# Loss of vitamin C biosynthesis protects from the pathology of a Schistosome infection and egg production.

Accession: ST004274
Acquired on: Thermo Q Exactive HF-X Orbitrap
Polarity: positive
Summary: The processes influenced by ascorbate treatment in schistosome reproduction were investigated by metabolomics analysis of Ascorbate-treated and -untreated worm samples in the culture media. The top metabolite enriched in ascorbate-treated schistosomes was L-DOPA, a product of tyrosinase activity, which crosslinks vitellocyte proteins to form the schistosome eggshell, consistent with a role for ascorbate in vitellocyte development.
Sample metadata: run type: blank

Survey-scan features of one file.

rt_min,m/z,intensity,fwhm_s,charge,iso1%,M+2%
1.23,142.122,5.1e6,8,-,-,-
1.23,272.185,4.6e6,8,-,-,-
1.23,230.174,4.5e6,14,-,-,-
1.23,220.146,3.0e6,7,-,-,-
1.23,388.232,2.9e6,10,-,-,-
1.23,262.164,2.5e6,9,-,-,-
1.23,137.132,2.2e6,12,-,-,-
1.23,211.169,2.2e6,14,-,-,-
1.23,716.433,2.1e6,8,2,61,-
1.23,200.164,2.1e6,7,-,-,-
1.23,300.216,1.7e6,9,-,-,-
1.25,288.289,3.8e7,10,1,14,-
1.25,216.122,2.1e7,8,1,9,-
1.25,138.055,2.0e7,8,1,5,-
1.25,207.112,1.5e7,9,-,-,-
1.25,255.158,9.7e6,7,-,-,-
1.25,648.378,9.2e6,6,1,27,-
1.25,302.159,8.7e6,8,-,-,-
1.25,186.112,7.4e6,7,-,-,-
1.25,332.315,6.5e6,9,-,-,-
1.25,127.123,5.8e6,5,-,-,-
1.25,244.154,4.9e6,8,-,-,-
1.25,316.201,4.7e6,6,-,-,-
1.25,652.409,4.2e6,7,-,-,-
1.25,736.430,4.1e6,8,-,-,-
1.25,198.148,3.6e6,9,-,-,-
1.25,170.153,3.5e6,6,-,-,-
1.25,419.169,3.5e6,11,-,-,-
1.25,678.469,3.0e6,9,-,-,-
1.25,330.299,2.6e6,6,-,-,-
1.25,780.457,2.3e6,10,-,-,-
1.25,399.245,2.3e6,3,-,-,-
1.25,558.346,2.2e6,6,-,-,-
1.25,286.273,2.2e6,12,-,-,-
1.25,129.091,2.1e6,14,-,-,-
1.25,225.430,1.8e6,17,-,-,-
1.27,166.086,3.9e8,9,1,6,-
1.27,304.284,1.4e7,6,1,16,-
1.27,122.096,1.3e7,5,-,-,-
1.27,476.305,1.2e7,5,1,25,-
1.27,604.351,9.3e6,6,1,22,-
1.27,560.326,8.9e6,6,1,29,-
1.27,520.331,8.8e6,6,1,36,-
1.27,516.300,7.1e6,5,1,31,-
1.27,564.357,7.1e6,6,1,26,-
1.27,302.268,5.9e6,7,-,-,-
1.27,608.382,5.1e6,7,-,-,-
1.27,562.342,4.2e6,5,2,61,-
1.27,209.138,3.3e6,6,-,-,-
1.27,672.407,3.3e6,7,-,-,-
1.27,144.101,3.3e6,7,-,-,-
1.27,703.573,3.0e6,6,1,48,-
1.27,650.392,2.9e6,7,2,101,-
1.27,540.328,2.8e6,6,2,63,-
1.27,650.437,2.8e6,6,-,-,-
1.27,694.420,2.7e6,6,2,85,-
1.27,116.107,2.2e6,8,-,-,-
1.27,622.406,2.1e6,5,-,-,-
1.27,245.174,1.9e6,5,-,-,-
1.27,94.065,1.8e6,10,-,-,-
1.27,738.445,1.8e6,8,-,-,-
1.27,184.133,1.6e6,8,-,-,-
1.29,128.107,1.8e8,3,1,4,-
1.29,524.370,7.7e7,5,1,18,-
1.29,216.195,3.5e7,5,-,-,-
1.29,522.354,2.2e7,5,1,30,-
1.29,344.227,1.5e7,5,-,-,-
1.29,388.253,1.5e7,5,1,11,-
1.29,432.279,1.3e7,6,1,16,-
1.29,335.105,1.2e7,3,-,-,-
1.29,156.138,1.0e7,5,-,-,-
1.29,176.070,9.8e6,3,-,-,-
1.29,283.174,9.5e6,3,-,-,-
1.29,170.117,9.2e6,6,-,-,-
1.29,158.117,8.9e6,6,-,-,-
1.29,165.031,6.2e6,6,-,-,-
1.29,544.338,5.3e6,3,1,30,-
1.29,584.355,4.9e6,6,2,54,-
1.29,186.148,4.8e6,5,-,-,-
1.29,327.201,4.6e6,3,-,-,-
1.29,202.143,4.4e6,6,-,-,-
1.29,606.367,4.3e6,10,2,55,-
1.29,108.080,4.3e6,5,-,-,-
1.29,628.381,3.9e6,8,2,53,-
1.29,472.274,3.9e6,5,-,-,-
1.29,371.226,3.7e6,5,-,-,-
1.29,230.247,3.6e6,3,-,-,-
1.29,258.279,3.6e6,6,-,-,-
1.29,182.057,2.9e6,3,-,-,-
1.29,428.249,2.5e6,3,-,-,-
1.29,365.156,2.3e6,3,-,-,-
1.29,518.316,2.2e6,6,-,-,-
1.29,437.235,2.0e6,5,-,-,-
1.29,204.122,1.9e6,7,-,-,-
1.29,497.234,1.7e6,5,-,-,-
1.29,206.057,1.6e6,3,-,-,-
1.31,140.107,3.9e7,5,1,3,-
1.31,496.338,2.7e7,5,-,-,-
1.31,160.042,2.0e7,5,-,-,-
1.31,302.195,2.0e7,6,1,9,-
1.31,172.133,1.8e7,5,1,8,-
1.31,111.116,9.0e6,5,-,-,-
1.31,195.122,8.4e6,5,-,-,-
1.31,226.179,8.2e6,5,-,-,-
1.31,126.091,6.1e6,6,-,-,-
1.31,244.190,4.9e6,14,-,-,-
1.31,114.091,4.3e6,8,-,-,-
1.31,247.166,3.1e6,5,-,-,-
1.31,188.128,2.2e6,10,-,-,-
1.31,309.126,2.0e6,3,-,-,-
1.32,208.154,4.1e6,5,-,-,-
1.32,206.138,2.5e6,5,-,-,-
1.34,243.206,2.0e6,9,1,19,-
1.36,104.070,4.3e6,15,-,-,-
1.36,171.112,2.9e6,19,-,-,-
1.42,118.122,5.9e6,8,1,4,-
1.42,83.060,4.2e6,15,-,-,-
1.42,86.096,1.7e6,17,-,-,-
1.44,134.117,5.8e6,15,1,4,-
1.51,83.060,4.6e6,11,-,-,-
1.72,83.060,5.5e6,8,1,4,-
1.78,118.086,1.9e7,16,-,-,-
1.84,128.107,5.6e7,5,-,-,-
1.86,234.076,2.1e6,14,1,4,-
1.88,128.107,9.4e7,11,-,-,-
1.88,127.123,5.1e6,7,-,-,-
1.88,74.096,2.9e6,8,-,-,-
1.89,140.107,3.2e6,22,-,-,-
1.91,128.107,1.0e8,5,-,-,-
1.91,198.052,1.9e6,42,-,-,-
1.93,118.086,2.9e7,7,-,-,-
1.93,132.102,6.9e6,5,-,-,-
1.93,74.096,4.8e6,3,1,3,-
1.93,79.990,2.8e6,38,-,-,-
1.93,102.091,2.3e6,28,-,-,-
1.95,83.060,4.9e6,16,-,-,-
1.95,74.060,3.6e6,14,-,-,-
1.97,144.982,3.0e7,10,-,-,-
1.99,212.095,4.9e7,30,1,4,-
1.99,181.026,5.1e6,49,-,-,-
1.99,129.110,5.1e6,16,-,-,-
2.01,127.123,2.2e7,6,1,2,-
2.01,74.096,4.2e6,5,-,-,-
2.01,140.068,2.7e6,5,-,-,-
2.01,156.042,2.3e6,5,-,-,-
2.01,104.107,1.8e6,5,-,-,-
2.01,105.042,1.6e6,13,-,-,-
2.03,88.076,4.6e6,19,-,-,-
2.05,128.107,6.9e7,6,-,-,-
2.10,128.107,4.4e7,8,-,-,-
2.12,144.982,3.2e7,7,-,-,-
2.14,83.060,3.9e6,7,-,-,-
2.24,144.982,3.8e7,8,-,-,-
2.25,171.149,1.6e6,139,-,-,-
2.37,144.982,3.3e7,10,-,-,-
2.37,118.086,1.9e7,14,-,-,-
2.37,127.123,1.2e7,8,-,-,-
2.37,74.096,5.6e6,7,-,-,-
2.37,140.068,2.9e6,5,-,-,-
2.37,156.042,1.8e6,5,-,-,-
2.46,88.076,4.7e6,36,1,3,-
2.56,146.980,1.8e7,9,-,-,-
2.62,233.914,6.0e6,11,-,-,-
2.62,235.912,4.7e6,10,1,3,15
2.62,324.845,2.1e6,14,1,6,37
2.63,144.982,4.8e7,17,1,2,43
2.63,243.207,1.8e7,14,1,8,-
2.63,230.139,1.8e6,30,1,14,-
2.67,272.185,2.2e7,9,1,9,1
2.67,242.284,4.7e6,8,1,14,-
2.69,124.087,1.6e7,5,1,3,-
2.69,208.154,1.6e7,7,1,5,-
2.69,395.398,4.9e6,7,1,22,-
2.69,160.042,4.6e6,6,1,6,-
2.69,335.105,3.4e6,6,1,14,-
2.69,176.070,2.6e6,5,-,-,-
2.69,466.533,2.2e6,7,1,43,-
2.69,423.429,2.0e6,8,1,28,-
2.71,524.370,8.2e7,5,1,21,3
2.71,496.339,5.5e7,5,1,20,2
2.71,522.355,3.5e7,5,1,21,-
2.71,202.180,2.8e7,8,1,6,-
2.71,123.055,1.3e7,5,-,-,-
2.71,520.339,8.1e6,5,1,22,-
2.71,83.060,5.2e6,43,1,7,5
2.71,544.338,4.4e6,5,1,34,-
2.71,226.180,4.1e6,5,-,-,-
2.71,125.071,3.2e6,5,-,-,-
2.71,244.190,2.3e6,5,-,-,-
2.71,510.354,2.0e6,5,1,26,-
2.71,546.353,1.9e6,6,1,39,-
2.71,508.375,1.6e6,5,1,37,-
2.71,494.323,1.6e6,5,1,19,-
2.73,328.138,7.7e6,6,1,10,-
2.73,188.128,6.7e6,6,-,-,-
2.73,94.065,2.2e6,6,-,-,-
2.75,166.086,2.2e7,7,1,2,-
2.82,235.119,3.1e7,15,1,6,-
2.84,178.122,2.3e6,11,-,-,-
2.90,74.096,5.1e6,32,-,-,-
